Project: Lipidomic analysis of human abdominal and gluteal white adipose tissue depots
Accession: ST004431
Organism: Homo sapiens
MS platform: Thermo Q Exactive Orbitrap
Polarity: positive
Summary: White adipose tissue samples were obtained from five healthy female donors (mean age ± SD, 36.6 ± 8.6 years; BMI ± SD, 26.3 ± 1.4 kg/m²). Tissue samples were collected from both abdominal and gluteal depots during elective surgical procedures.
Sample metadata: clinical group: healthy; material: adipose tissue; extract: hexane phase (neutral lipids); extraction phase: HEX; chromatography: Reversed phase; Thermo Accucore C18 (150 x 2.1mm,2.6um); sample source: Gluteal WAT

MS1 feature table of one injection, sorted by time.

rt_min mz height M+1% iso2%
19.19 934.7862 5.5e6 59 -
19.19 953.7541 2.6e6 71 -
19.19 943.7154 2.3e6 - -
19.19 944.7050 1.5e6 - -
19.19 921.8286 1.5e6 - -
19.23 922.7856 3.3e8 65 23
19.23 910.7852 6.7e6 - -
19.23 974.8159 2.1e6 71 30
19.28 851.7093 5.6e7 57 18
19.28 867.6821 6.9e6 56 23
19.28 919.6960 4.3e6 46 -
19.32 846.7554 2.2e9 58 18
19.32 575.5038 9.6e6 39 8
19.32 547.4728 8.0e6 43 -
19.32 829.7283 2.3e6 - -
19.36 603.5345 2.3e6 - -
19.36 902.8118 1.5e6 - -
19.41 825.6943 1.8e7 62 19
19.41 820.8045 5.4e6 53 -
19.41 522.4606 2.3e6 - -
19.41 841.6665 2.1e6 - -
19.45 872.7705 1.8e9 61 19
19.45 820.7399 1.2e9 56 17
19.45 894.6974 1.6e6 - -
19.45 803.7112 1.5e6 - -
19.49 549.4882 7.8e6 36 -
19.54 601.5188 3.3e6 43 -
19.54 577.5207 2.5e6 - -
19.58 794.7241 5.2e8 53 15
19.58 799.6779 7.9e6 61 9
19.58 898.8776 7.3e6 68 -
19.58 521.4571 6.1e6 - -
19.58 898.8598 4.6e6 68 -
19.58 573.4884 4.0e6 - -
19.58 898.9046 2.7e6 68 -
19.58 881.7594 2.5e6 - -
19.63 898.7856 1.2e9 63 21
19.63 903.7412 1.6e7 62 -
19.71 911.7872 4.4e6 - -
19.71 599.5046 2.5e6 43 -
